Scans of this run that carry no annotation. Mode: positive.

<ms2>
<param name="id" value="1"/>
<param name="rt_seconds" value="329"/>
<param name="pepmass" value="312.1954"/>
<mz>312.1955 186.0526 184.0772 293.2060 158.0535 295.2274 159.0707 172.0731 91.0512 186.0887 185.0276 177.0732 227.0685 162.0542 145.0447 212.1026 289.1509 201.0799 223.0565 199.0404 147.1131 250.2260</mz>
<intensity>999 184 151 82 60 58 55 53 51 49 44 43 43 41 36 35 35 34 34 31 28 28</intensity>
</ms2>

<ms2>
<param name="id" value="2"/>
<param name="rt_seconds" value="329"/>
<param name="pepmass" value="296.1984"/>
<mz>296.2001 184.0717 159.0673 95.0872 183.0661 279.2278 153.0400 249.1347 283.0302 126.9745 172.0749 113.0975 143.0847 97.0651 167.0710 175.1501 211.1116 136.1168 278.9224 190.0425 281.0445 121.1023</mz>
<intensity>999 320 175 167 149 98 92 90 76 74 74 68 64 62 58 58 58 56 56 54 54 52</intensity>
</ms2>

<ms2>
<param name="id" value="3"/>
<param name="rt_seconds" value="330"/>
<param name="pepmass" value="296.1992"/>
<mz>296.2010 159.0670 185.0819 184.0759 286.9438 279.2309 172.0763 198.0895 277.2111 81.0665 151.0988 186.0858 226.1265 268.1637 160.0738 262.2567 121.0946 168.0726 225.1277 293.2199 159.1167 192.9750</mz>
<intensity>999 241 174 118 111 104 102 76 57 46 45 45 45 42 41 40 37 35 35 35 34 34</intensity>
</ms2>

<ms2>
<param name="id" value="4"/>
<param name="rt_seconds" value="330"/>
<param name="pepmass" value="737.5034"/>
<mz>737.5043 358.2059 117.0907 721.4651 255.1143 437.1879 620.3472 203.1169 103.0701 509.3072 734.4772 289.1559 310.2235 657.3148 146.0793 595.3273 630.8875 117.0630 710.4484 135.0761 377.2917 681.3475</mz>
<intensity>999 123 109 107 104 104 104 96 93 93 93 91 91 91 85 85 85 83 83 80 80 80</intensity>
</ms2>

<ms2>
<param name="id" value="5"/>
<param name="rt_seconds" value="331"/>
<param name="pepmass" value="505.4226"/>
<mz>505.4251 435.1511 440.1508 81.0713 121.1018 210.0759 458.1633 96.0887 503.2715 237.0973 441.1553 460.1630 195.0014 215.1295 401.1626 503.3055 397.1161 403.3232 249.2743 363.3268 148.0860 184.0602</mz>
<intensity>999 230 208 177 166 164 127 112 98 91 91 91 89 85 85 85 83 81 77 77 75 75</intensity>
</ms2>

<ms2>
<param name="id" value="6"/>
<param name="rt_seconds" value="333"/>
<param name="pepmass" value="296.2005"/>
<mz>296.2004 185.0828 184.0734 159.0678 279.2316 210.0856 198.0898 250.2524 167.0684 196.0751 209.9884 186.0818 158.0570 185.1163 261.2205 119.0196 270.1661 225.1333 167.1353 187.1459 95.0863 97.1023</mz>
<intensity>999 516 488 232 62 58 52 46 42 40 32 31 30 29 29 28 28 27 25 25 23 23</intensity>
</ms2>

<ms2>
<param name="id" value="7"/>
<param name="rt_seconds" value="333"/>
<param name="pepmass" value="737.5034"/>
<mz>737.5030 733.5471 735.4883 734.3621 735.3680 599.3558 133.0919 296.2025 81.0329 681.3739 735.4220 369.2489 496.7932 734.4636 515.7031 729.4163 79.0501 125.0681 624.6131 99.0833 675.3422 100.0851</mz>
<intensity>999 23 17 15 15 13 13 13 12 12 12 12 12 12 11 11 11 11 11 10 10 10</intensity>
</ms2>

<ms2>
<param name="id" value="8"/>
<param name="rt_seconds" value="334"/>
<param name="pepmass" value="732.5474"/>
<mz>732.5494 117.0881 175.1300 715.5273 233.1729 185.1318 291.2115 716.5333 141.0965 165.1249 235.1372 693.3425 393.2602 371.1714 335.2250 209.0914 276.9993 298.2876 549.3621 656.3950 374.1984 330.1195</mz>
<intensity>999 446 432 358 307 228 228 186 181 181 163 163 158 153 149 139 139 139 139 139 135 130</intensity>
</ms2>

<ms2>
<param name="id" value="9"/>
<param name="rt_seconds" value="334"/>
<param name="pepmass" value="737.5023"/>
<mz>737.5038 679.3496 303.0536 247.1735 599.3407 733.4652 534.2991 734.5492 182.1115 621.3190 734.4324 195.1137 716.2366 559.2595 371.1290 397.2235 718.5038 735.4775 135.0137 320.2333 575.1840 118.0945</mz>
<intensity>999 13 12 12 12 12 12 12 11 11 11 11 11 10 10 10 10 10 9 9 9 9</intensity>
</ms2>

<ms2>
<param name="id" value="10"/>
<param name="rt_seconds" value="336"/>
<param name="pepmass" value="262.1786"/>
<mz>262.1807 244.1706 229.1469 245.1725 173.0813 244.1367 230.1489 129.0534 204.9523 121.0879 142.0741 146.0974</mz>
<intensity>999 930 576 269 155 130 127 86 86 83 61 50</intensity>
</ms2>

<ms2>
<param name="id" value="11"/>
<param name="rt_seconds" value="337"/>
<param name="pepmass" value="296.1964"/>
<mz>296.2003 184.0744 185.0812 168.0811 186.0878 159.0655 183.0620 172.0762 170.0597 167.0732 112.9849 173.0751 175.7985 211.0986 234.7606 143.0807 165.1263 156.0776 239.0284 134.1038 132.0908 169.0668</mz>
<intensity>999 556 462 82 42 25 21 17 16 14 12 12 11 10 9 9 8 8 7 7 7 7</intensity>
</ms2>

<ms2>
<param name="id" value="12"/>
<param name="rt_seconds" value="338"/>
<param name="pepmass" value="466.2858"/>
<mz>325.2710 326.2805 435.1504 271.1494 313.2695 442.1913 409.2208 91.0526 294.2745 325.0539 419.1786 413.2908 417.1500 124.0093 151.1083 441.1265 163.1471 299.1459 461.0981 95.0861 183.0779 133.0999</mz>
<intensity>999 157 98 90 83 81 79 70 66 66 63 58 56 55 52 49 48 48 48 46 45 44</intensity>
</ms2>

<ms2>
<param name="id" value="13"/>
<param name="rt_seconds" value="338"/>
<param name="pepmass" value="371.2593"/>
<mz>121.0644 371.2606 147.0795 137.0962 335.2328 353.2455 122.0664 95.0870 354.2506 173.0947 115.0520 346.2198 229.1600 175.1467 161.0924 317.1799 186.0266 219.1778 201.1596 215.1463 237.1801 355.0719</mz>
<intensity>999 395 220 171 161 159 151 121 119 117 107 99 97 95 77 77 75 72 70 68 60 56</intensity>
</ms2>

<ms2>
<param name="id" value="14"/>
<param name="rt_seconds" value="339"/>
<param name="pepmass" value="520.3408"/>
<mz>520.3381 184.0710 104.1069 157.1176 517.2954 472.1833 124.9979 266.1778 125.0945 413.1500 201.1597 234.1590 395.2553 203.1735 323.2910 133.0821 419.1403 454.1966 101.0931 281.2465 321.1406 442.1544</mz>
<intensity>999 486 195 160 123 115 107 104 96 96 88 88 85 83 83 80 77 77 75 75 75 75</intensity>
</ms2>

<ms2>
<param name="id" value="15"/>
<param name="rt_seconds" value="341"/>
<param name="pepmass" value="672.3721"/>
<mz>672.3751 339.2866 162.0748 340.2933 669.3153 349.1722 669.3842 475.2844 173.0181 245.1478 582.3290 144.0668 339.1486 622.4288 299.1983 556.7231 602.3637 387.1944 265.2515 347.2035 163.0779 252.1997</mz>
<intensity>999 757 746 681 417 236 183 163 158 144 138 135 135 135 132 121 121 118 113 113 110 110</intensity>
</ms2>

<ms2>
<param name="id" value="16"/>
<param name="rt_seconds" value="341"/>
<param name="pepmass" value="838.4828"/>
<mz>334.1474 188.0916 335.1515 152.0688 129.0537 444.1811 85.0255 170.0811 298.1247 446.2054 89.0595 230.1013 297.1885 509.3340 674.3619 257.1035 738.5215 167.0403 176.0713 178.1160 670.7463 835.0426</mz>
<intensity>999 603 242 109 97 96 83 75 66 62 58 57 57 57 51 48 48 47 47 47 45 43</intensity>
</ms2>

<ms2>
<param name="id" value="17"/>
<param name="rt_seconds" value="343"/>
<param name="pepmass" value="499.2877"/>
<mz>499.2877 353.2255 183.0979 329.1627 357.1893 497.3105 354.2337 125.0002 433.1846 155.0061 204.1864 187.0611 201.1630 211.1314 497.2497 169.0459 497.3442 353.9619 145.0586 212.1361 295.1453 228.9775</mz>
<intensity>999 131 101 90 37 34 33 29 28 26 23 22 21 21 21 20 20 20 19 19 16 16</intensity>
</ms2>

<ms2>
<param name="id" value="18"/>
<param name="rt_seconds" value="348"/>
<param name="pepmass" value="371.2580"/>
<mz>371.2581 161.0930 217.1576 235.1697 209.1536 353.2498 132.0891 189.1622 137.1342 141.1737 143.0107 173.0913 199.1179 81.0704 197.0612 356.2487 137.0965 79.0546 265.2523 275.1778 147.1172 195.0357</mz>
<intensity>999 151 102 92 78 73 60 55 48 48 48 48 45 44 44 44 43 41 41 41 40 40</intensity>
</ms2>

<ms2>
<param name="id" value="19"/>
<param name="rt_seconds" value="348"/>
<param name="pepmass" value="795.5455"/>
<mz>795.5444 454.2898 313.2719 792.5724 178.1196 793.5729 160.0735 791.5988 455.2937 86.9590 554.5515 735.3402 89.0635 385.1900 528.9918 393.2370 205.0552 175.1312 311.1987 117.0891 675.4989 683.3723</mz>
<intensity>999 171 134 44 34 33 32 29 28 28 26 26 26 25 25 24 23 22 22 22 22 22</intensity>
</ms2>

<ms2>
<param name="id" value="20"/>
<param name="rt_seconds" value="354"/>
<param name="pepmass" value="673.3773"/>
<mz>673.3785 315.1048 381.2605 503.2464 527.3167 211.1277 382.2622 357.1950 528.3168 333.1190 129.0516 89.0563 316.1081 313.2143 154.1305 276.1143 360.2829 103.0365 207.1990 111.0425 158.0651 275.1134</mz>
<intensity>999 163 151 76 63 43 32 21 18 17 17 17 16 14 14 12 12 11 10 10 10 10</intensity>
</ms2>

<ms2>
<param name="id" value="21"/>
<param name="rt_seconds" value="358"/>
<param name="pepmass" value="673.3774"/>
<mz>673.3776 381.2598 315.1025 503.2458 527.3218 382.2608 211.1299 316.1068 129.0524 333.1166 528.3226 147.0638 85.0283 171.1378 153.1259 357.1933 185.0112 275.1131 154.1329 133.0825 172.1393 130.0571</mz>
<intensity>999 112 96 54 42 30 23 22 18 18 17 16 13 12 9 8 8 6 6 6 6 6</intensity>
</ms2>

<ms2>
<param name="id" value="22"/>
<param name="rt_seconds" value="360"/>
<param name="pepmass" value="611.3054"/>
<mz>611.3021 609.3297 551.2866 491.2606 431.2463 229.1957 147.1176 89.0567 371.2166 489.2829 153.1277 552.2809 171.1388 133.0843 608.3078 145.0992 117.0677 359.2803 608.3461 289.2092 233.1915 550.3054</mz>
<intensity>999 179 137 104 63 46 42 40 38 37 37 36 35 31 31 29 27 26 25 25 23 23</intensity>
</ms2>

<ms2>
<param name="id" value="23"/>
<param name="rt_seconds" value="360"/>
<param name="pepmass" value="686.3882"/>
<mz>353.3018 686.3885 162.0749 683.3629 354.3066 684.3666 163.0786 157.1033 682.9103 177.1119 644.9352 684.0682 133.0801 159.1181 173.0194 627.3307 173.1305 623.3426 247.2161 155.0058 193.1250 306.1624</mz>
<intensity>999 810 461 446 329 241 178 166 160 133 124 124 119 119 110 106 103 97 90 85 85 85</intensity>
</ms2>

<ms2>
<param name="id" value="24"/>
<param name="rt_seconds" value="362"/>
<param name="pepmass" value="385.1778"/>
<mz>385.1763 298.0228 123.1155 351.0227 132.0577 304.7790 85.0981 324.1984 383.2168 159.1154 287.1077 125.0930 342.2293 373.6778 139.0783 341.1987 288.2275 327.1629 360.2234 383.2783 85.0283 183.1172</mz>
<intensity>999 109 106 106 96 96 93 83 83 80 80 74 74 74 70 67 64 64 64 61 51 51</intensity>
</ms2>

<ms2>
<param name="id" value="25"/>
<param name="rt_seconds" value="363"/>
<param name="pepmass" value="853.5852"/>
<mz>853.5897 851.4210 349.2884 180.0927 385.1614 311.1818 159.1058 312.6909 273.0663 459.2661 349.1743 616.3459 679.1979 828.5210 850.4720 144.0783 471.3687 533.2857 615.3164 849.6166 156.9522 290.2167</mz>
<intensity>999 77 64 60 59 50 49 49 48 48 46 46 46 46 43 42 42 42 42 42 41 41</intensity>
</ms2>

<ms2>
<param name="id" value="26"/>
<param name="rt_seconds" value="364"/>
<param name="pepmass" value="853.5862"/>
<mz>853.5859 385.1791 849.6291 851.4377 178.1225 99.0454 247.2081 327.3055 782.2819 490.9466 525.3461 795.3788 117.0865 199.1234 832.1049 836.0726 121.0645 614.3091 115.0681 286.1362 378.2074 843.7698</mz>
<intensity>999 97 72 50 42 37 36 36 36 35 35 35 33 33 33 33 32 32 31 31 31 31</intensity>
</ms2>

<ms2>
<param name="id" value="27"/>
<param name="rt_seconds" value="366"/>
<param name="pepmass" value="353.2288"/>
<mz>353.2303 331.3044 109.1043 265.1852 183.0976 202.0786 149.1290 83.0078 247.1788 336.0311 171.1105 350.6855</mz>
<intensity>999 49 43 43 33 30 29 24 24 23 22 21</intensity>
</ms2>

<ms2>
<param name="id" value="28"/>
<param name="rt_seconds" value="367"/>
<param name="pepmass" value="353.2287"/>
<mz>353.2266 313.2890 192.1508 119.0892 211.1347 351.2511 165.0676 261.2103 277.1763 97.0441 263.1114 351.2087 331.2326 335.2964</mz>
<intensity>999 76 68 62 62 62 60 58 48 44 44 44 42 42</intensity>
</ms2>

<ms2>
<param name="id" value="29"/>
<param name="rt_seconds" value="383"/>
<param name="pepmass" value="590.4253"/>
<mz>590.4267 573.4042 291.2326 133.0838 247.2066 574.4014 279.2297 89.0588 175.0950 165.0896 509.2744 121.0652 147.0776 177.1134 447.2518 587.3599 166.0912 191.1064 127.1486 146.0943 495.2408 144.0743</mz>
<intensity>999 492 256 248 208 176 108 89 89 88 82 78 68 67 67 64 62 57 54 53 51 50</intensity>
</ms2>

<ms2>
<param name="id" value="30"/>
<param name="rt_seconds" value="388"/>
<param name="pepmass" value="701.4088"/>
<mz>701.4106 409.2915 315.1049 555.3535 333.1087 211.1327 531.2717 410.2951 503.2514 239.1613 556.3520 357.1857 697.9294 316.1032 385.2171 504.2488 187.0547 698.4233 557.3589 505.2243 147.0620 291.2302</mz>
<intensity>999 184 119 60 37 32 25 24 22 18 15 14 12 11 10 10 9 9 8 7 7 7</intensity>
</ms2>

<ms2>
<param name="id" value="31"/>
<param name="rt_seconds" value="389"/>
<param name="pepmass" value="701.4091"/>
<mz>701.4097 409.2910 315.1042 555.3480 503.2475 556.3551 410.2950 333.1121 211.1305 504.2458 531.2803 357.1930 532.2758 316.1078 698.4340 239.1633 388.3170 187.0521 223.1785 642.4066 175.0953 129.0531</mz>
<intensity>999 188 153 86 67 53 51 33 29 21 21 20 16 16 16 14 13 13 11 11 10 10</intensity>
</ms2>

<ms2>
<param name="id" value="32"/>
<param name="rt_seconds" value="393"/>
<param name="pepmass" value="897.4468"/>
<mz>897.4510 895.4641 837.4202 717.3741 477.2971 537.3206 777.4124 894.4786 597.3396 835.4446 657.3552 185.1305 838.4332 778.4056 718.3818 893.4675 658.3718 715.4232 201.1675 839.4295 477.2596 894.0715</mz>
<intensity>999 235 149 123 87 85 83 77 77 75 68 67 63 59 56 52 46 46 43 43 42 42</intensity>
</ms2>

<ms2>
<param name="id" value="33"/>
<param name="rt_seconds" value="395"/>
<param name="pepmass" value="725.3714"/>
<mz>725.3726 723.3859 665.3530 545.3080 605.3343 666.3558 485.2837 201.1618 606.3287 663.3675 425.2683 722.3821 664.3880 343.2690 603.3651 145.0981 667.3734 147.1146 407.1919 721.5070 577.1361 77.9239</mz>
<intensity>999 261 252 162 147 131 86 71 71 64 58 56 55 54 52 52 48 44 43 43 40 39</intensity>
</ms2>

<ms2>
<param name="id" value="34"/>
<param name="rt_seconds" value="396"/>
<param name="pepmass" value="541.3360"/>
<mz>541.3363 395.2804 212.1296 233.0682 469.7730 396.2743 89.0597 211.1341 121.0620 175.1380 490.8578 193.1166 165.1645 261.2366 142.0235 479.2856 538.8517 86.1091 292.2453 131.0919 497.1624 225.1391</mz>
<intensity>999 176 125 85 84 78 77 74 71 62 62 58 57 57 55 54 54 52 50 48 48 45</intensity>
</ms2>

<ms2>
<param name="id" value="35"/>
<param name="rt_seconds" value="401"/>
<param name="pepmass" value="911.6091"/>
<mz>553.3330 554.3395 909.4539 407.2758 555.3407 211.1293 357.1904 187.0564 556.3468 408.2812 381.2595 609.3341 789.4059 212.1306 386.2911 119.0834 909.5392 609.3715 385.2973 382.2658 135.1138 550.3264</mz>
<intensity>999 240 125 83 67 53 47 34 31 26 21 20 20 19 19 18 18 16 15 15 15 14</intensity>
</ms2>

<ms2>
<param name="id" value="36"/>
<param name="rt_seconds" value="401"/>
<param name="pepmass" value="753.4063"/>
<mz>753.4038 693.3893 751.4340 750.4043 177.0549 633.3691 750.4634 751.5220 513.3055 215.1781 453.2976 144.0748 573.3304 691.4041 689.3881 694.3796 187.1441 695.3867 397.2343 337.9051 634.3743 381.2620</mz>
<intensity>999 390 380 175 135 121 121 111 100 99 93 92 89 89 86 82 77 73 71 70 70 68</intensity>
</ms2>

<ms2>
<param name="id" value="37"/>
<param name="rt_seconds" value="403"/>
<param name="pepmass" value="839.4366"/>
<mz>839.4422 837.4546 779.4142 659.3774 835.4464 481.3619 836.4531 719.3899 780.4114 599.3496 777.4424 539.3215 483.3449 836.5154 482.3292 720.3967 537.3590 600.3593 599.3861 837.5767 481.3104 655.3932</mz>
<intensity>999 414 186 182 159 144 130 124 106 100 91 90 86 85 83 81 73 61 59 59 57 56</intensity>
</ms2>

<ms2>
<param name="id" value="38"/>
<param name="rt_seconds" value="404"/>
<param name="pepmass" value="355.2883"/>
<mz>153.1255 331.3052 135.1236 87.0810 137.0132 118.0475 131.0846 77.0047 101.0331 271.1623 275.2038 225.0626 329.7097 147.1133 109.1001 160.1207 261.0885 112.0620 215.1767 336.3249 306.8729 313.2849</mz>
<intensity>999 947 740 586 586 551 551 534 517 517 517 482 482 465 431 431 431 396 362 362 344 344</intensity>
</ms2>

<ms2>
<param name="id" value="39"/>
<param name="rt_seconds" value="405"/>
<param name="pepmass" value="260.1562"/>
<mz>175.0618 188.0681 176.0642 147.0705 189.0738 78.9026 146.0558 250.9400 238.1490 202.0831 200.1010 180.0994 172.0754 192.0617 190.0711 187.8073 162.0537 176.2179</mz>
<intensity>999 342 198 63 62 52 47 42 41 39 37 34 33 32 30 29 25 25</intensity>
</ms2>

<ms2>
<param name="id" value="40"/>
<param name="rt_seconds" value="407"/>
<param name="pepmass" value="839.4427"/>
<mz>839.4450 779.4257 837.4716 659.3782 539.3420 835.4550 719.4010 780.4196 836.4745 119.0859 133.1020 599.3512 171.1207 540.3425 777.4469 836.5876 221.1341 600.3591 479.3179 717.4067 140.1511 559.3043</mz>
<intensity>999 209 203 134 127 100 90 69 63 62 61 60 57 55 54 51 51 51 50 43 42 39</intensity>
</ms2>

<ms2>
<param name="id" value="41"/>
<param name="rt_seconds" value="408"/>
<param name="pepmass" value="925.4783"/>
<mz>925.4788 923.5057 866.4616 921.4823 922.0087 865.4595 745.4087 685.3928 625.3741 922.5731 145.1023 115.0522 806.4377 566.3574 867.4697 861.4476 199.1475 863.4738 742.4565 155.0750 225.1685 923.1667</mz>
<intensity>999 247 208 170 162 161 148 107 76 76 71 70 70 67 67 64 63 56 55 54 54 54</intensity>
</ms2>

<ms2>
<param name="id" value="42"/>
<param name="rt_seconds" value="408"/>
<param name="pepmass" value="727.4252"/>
<mz>727.4245 725.3721 315.1022 435.3137 581.3790 666.3932 725.4416 95.0867 665.3589 217.1874 531.2791 175.1463 483.2980 171.1085 543.0643 149.1314 370.3091 89.0555 129.0512 139.1194 169.0964 210.1172</mz>
<intensity>999 302 162 155 76 68 67 63 56 55 49 47 44 43 43 42 41 40 37 35 35 35</intensity>
</ms2>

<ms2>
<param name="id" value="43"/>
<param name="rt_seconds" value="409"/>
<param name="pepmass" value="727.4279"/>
<mz>727.4254 725.3835 255.2291 435.3091 581.3668 256.2350 436.3150 665.3600 582.3644 531.2765 315.1011 606.3356 667.3725 148.1239 724.3224 680.3249 605.3321 607.4065 246.1927 311.2045 351.3164 283.2406</mz>
<intensity>999 442 269 219 171 88 76 71 61 59 56 53 52 48 48 45 43 43 42 42 42 41</intensity>
</ms2>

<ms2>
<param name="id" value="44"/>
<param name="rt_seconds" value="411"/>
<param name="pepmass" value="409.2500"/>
<mz>409.2555 349.2356 350.2411 123.1142 95.0870 210.1116 181.1626 105.0694 199.1584 349.1876 89.0553 109.0632 97.0966 172.1390 346.3130 177.1574 220.1398 327.2442 207.1114 208.2097 96.0902 307.1869</mz>
<intensity>999 140 73 71 64 51 48 47 47 46 41 38 37 34 34 33 33 31 30 30 29 26</intensity>
</ms2>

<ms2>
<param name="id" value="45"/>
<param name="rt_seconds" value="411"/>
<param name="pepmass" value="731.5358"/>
<mz>255.2291 728.4324 731.5380 256.2355 89.0593 713.4990 729.4259 315.1054 133.1014 727.4340 671.4064 199.1465 612.3719 714.5010 431.3368 611.3879 163.1450 684.1396 369.3157 311.2705 133.0873 436.3154</mz>
<intensity>999 292 213 162 91 90 86 81 77 73 71 69 69 61 60 59 56 56 53 49 48 48</intensity>
</ms2>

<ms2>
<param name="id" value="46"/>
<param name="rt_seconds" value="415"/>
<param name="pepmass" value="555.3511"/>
<mz>555.3507 409.2907 255.2302 552.2695 357.1866 553.3331 211.1284 410.2950 553.2744 187.0570 239.1597 385.2191 537.3977 256.2340 358.1932 177.1169 411.3119 386.2196 436.2178 169.0450 493.3234 123.1183</mz>
<intensity>999 112 53 50 49 35 34 31 30 23 21 19 14 13 9 9 8 7 7 7 6 5</intensity>
</ms2>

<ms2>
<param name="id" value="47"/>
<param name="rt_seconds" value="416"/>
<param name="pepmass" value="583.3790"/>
<mz>581.3295 583.3819 255.2312 521.3074 461.2835 401.2621 580.3515 259.2378 175.1446 256.2345 522.3071 211.1294 358.1881 135.1195 285.2575 357.1852 462.2825 558.0229 137.1331 536.2692 97.0982 336.0774</mz>
<intensity>999 557 339 307 274 150 92 87 78 75 75 73 62 54 48 46 41 41 40 40 35 35</intensity>
</ms2>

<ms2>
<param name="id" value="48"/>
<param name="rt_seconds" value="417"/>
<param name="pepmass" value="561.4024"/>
<mz>559.3834 227.1990 153.1254 171.1342 189.1471 209.1886 228.1997 172.1388 131.0703 499.3430 88.0469 135.1167 151.0677 117.0913 379.2836 508.7251 559.2596 175.1495 105.0731 451.2195 166.0885 392.9520</mz>
<intensity>999 111 85 70 63 45 32 32 23 22 21 21 21 20 20 19 19 18 17 17 16 16</intensity>
</ms2>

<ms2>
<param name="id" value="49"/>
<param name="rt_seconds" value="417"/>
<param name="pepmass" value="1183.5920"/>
<mz>1183.5928 1181.5968 1123.5753 883.4933 1179.6348 1179.5906 1064.5278 187.1485 958.9459 237.1586 943.4737 1003.5183 1065.5573 137.1289 943.5085 213.1082 650.4705 694.8180 850.5129 176.1057 925.2845 265.1631</mz>
<intensity>999 388 234 116 110 88 85 83 78 77 77 75 72 70 70 69 67 65 65 60 60 59</intensity>
</ms2>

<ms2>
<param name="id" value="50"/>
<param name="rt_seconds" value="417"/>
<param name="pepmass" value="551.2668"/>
<mz>551.2659 387.3098 255.2298 171.1396 199.1690 189.1469 388.3129 217.1794 181.1584 357.1875 369.3007 153.1235 211.1263 147.0632 523.2684 163.1486 463.2047 537.4023 182.1572 409.2860 385.2151 389.3147</mz>
<intensity>999 237 206 180 156 97 95 94 85 66 66 61 61 57 56 49 49 48 46 46 44 39</intensity>
</ms2>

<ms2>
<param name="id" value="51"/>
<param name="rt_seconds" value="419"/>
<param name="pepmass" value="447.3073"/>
<mz>447.3050 165.0914 255.2271 107.0828 95.0831 389.2667 444.3366 306.0956 319.2422 427.3604 81.0702 261.1836 445.3801 182.0789 227.0672 341.1868 435.7711 409.2421 136.0718 225.1570 201.0894 360.0281</mz>
<intensity>999 341 297 145 116 116 101 93 90 88 83 80 77 75 72 72 72 70 67 67 65 65</intensity>
</ms2>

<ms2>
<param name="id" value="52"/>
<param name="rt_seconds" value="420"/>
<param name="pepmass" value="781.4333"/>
<mz>781.4368 779.4456 721.4140 601.3657 777.4581 541.3589 661.3914 720.4362 778.4441 719.4346 166.0867 481.3139 482.3297 778.9563 621.9470 197.1315 777.8228 184.0749 663.4080 144.0781 184.1539 420.9746</mz>
<intensity>999 397 197 171 162 146 133 118 115 109 100 95 86 86 80 78 78 76 75 67 67 67</intensity>
</ms2>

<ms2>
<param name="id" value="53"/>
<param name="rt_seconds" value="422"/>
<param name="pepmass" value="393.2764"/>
<mz>393.2719 321.2897 303.2804 305.2892 278.2830 347.2709 376.2681 329.2572 375.2583 319.2775 357.2522 322.2909 108.9851 323.3054 167.0641 319.1607 172.1185 214.2133 234.2126 273.1944 81.0685 179.0691</mz>
<intensity>999 117 103 97 90 87 84 72 63 61 60 58 51 51 49 49 48 48 46 46 45 42</intensity>
</ms2>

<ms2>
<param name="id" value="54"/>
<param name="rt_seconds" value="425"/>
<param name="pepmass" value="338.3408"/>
<mz>338.3443 98.1045 251.1413 321.3119 184.8968 293.2691 166.0889 95.0854 221.2278 83.0818 227.2138 237.2042 209.1890 304.3074 336.2334 114.0872 93.0698 191.1396 321.2656 177.1605 240.2240 272.8777</mz>
<intensity>999 133 133 133 113 110 107 103 91 84 84 84 81 81 81 78 74 74 74 68 68 68</intensity>
</ms2>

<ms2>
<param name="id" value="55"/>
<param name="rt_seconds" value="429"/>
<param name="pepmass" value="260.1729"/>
<mz>175.0616 188.0709 176.0637 147.0625 189.0783 130.0626 161.0457 129.0582 184.0500 134.0731 136.9002 171.0606</mz>
<intensity>999 174 136 116 69 58 42 30 28 24 24 22</intensity>
</ms2>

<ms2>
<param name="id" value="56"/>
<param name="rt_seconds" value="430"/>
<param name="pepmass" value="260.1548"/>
<mz>175.0626 188.0711 146.0567 176.0644 91.0547 147.0700 189.0763 202.0837 172.1639 130.0654 163.0579 191.0935 190.0787 232.1266</mz>
<intensity>999 286 104 87 54 52 47 47 45 35 35 32 29 27</intensity>
</ms2>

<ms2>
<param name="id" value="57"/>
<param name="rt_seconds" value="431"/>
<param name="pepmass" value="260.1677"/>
<mz>260.1638 175.0613 188.0693 176.0663 147.0664 146.0592 189.0820 96.0190 148.0678 258.1385 228.2754 129.0577 162.0554 241.7531 118.0625 257.2248</mz>
<intensity>999 206 46 26 20 12 8 8 8 7 6 6 5 5 5 5</intensity>
</ms2>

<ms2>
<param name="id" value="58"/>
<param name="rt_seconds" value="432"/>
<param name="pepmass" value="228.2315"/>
<mz>228.2330 212.1982 149.0830</mz>
<intensity>999 52 44</intensity>
</ms2>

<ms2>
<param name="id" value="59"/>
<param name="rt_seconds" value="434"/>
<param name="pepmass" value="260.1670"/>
<mz>260.1635 175.0620 188.0687 176.0653 189.0729 146.0576 174.0499 147.0638 172.0778 151.8653 170.0608 184.0767 258.2298 202.0791 214.0816</mz>
<intensity>999 209 47 40 33 20 12 10 10 8 7 6 5 5 5</intensity>
</ms2>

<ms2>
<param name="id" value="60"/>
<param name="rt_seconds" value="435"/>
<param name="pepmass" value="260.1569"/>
<mz>175.0611 146.0596 147.0670 188.0733 133.0548 176.0664 166.1981 175.0312 190.0827 174.0593 162.0567 189.0686</mz>
<intensity>999 158 91 71 63 54 47 47 44 40 37 35</intensity>
</ms2>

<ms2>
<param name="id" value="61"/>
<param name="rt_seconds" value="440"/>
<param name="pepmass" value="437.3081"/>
<mz>98.9835 377.2620 435.3050 435.3620 291.1039 155.9853 182.0904 133.0996 304.2781 225.1864 182.1597 179.1682 289.1118 375.2978 125.1352 159.0604 317.2374 145.0812 147.1140 272.0851 377.3078 269.0365</mz>
<intensity>999 664 468 260 244 239 175 159 159 154 143 133 133 133 122 122 122 117 117 117 117 106</intensity>
</ms2>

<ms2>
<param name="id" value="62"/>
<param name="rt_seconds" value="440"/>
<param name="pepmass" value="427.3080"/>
<mz>427.3044 404.0555 143.0128 177.1314 218.2032 176.1017 207.1623 425.1334 424.8298 411.3224 225.1672 366.2844 425.2750 425.2025 393.8180 409.3535 109.0852 349.3238 191.1093 368.3031 425.3484 424.3658</mz>
<intensity>999 117 111 108 103 94 94 94 85 82 79 79 73 70 67 67 64 64 62 62 62 59</intensity>
</ms2>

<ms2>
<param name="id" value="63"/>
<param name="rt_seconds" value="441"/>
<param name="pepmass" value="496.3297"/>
<mz>496.3351 98.9840 465.3882 311.3037 436.7407 493.7995 437.2989 193.1927 380.2023 121.1011 261.1960 89.0594 494.3886 107.0872 123.1169 233.2251 263.2122 137.0961 138.1344 141.1223 433.2900 375.2541</mz>
<intensity>999 359 275 256 243 237 224 205 205 199 199 192 179 173 173 166 166 160 160 154 147 141</intensity>
</ms2>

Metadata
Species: Homo sapiens
MS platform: maXis
Study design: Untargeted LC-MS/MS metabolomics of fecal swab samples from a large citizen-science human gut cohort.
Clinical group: healthy
Extract: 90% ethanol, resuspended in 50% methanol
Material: feces
Project: AmericanGut3K dataset
Tags: Fecal
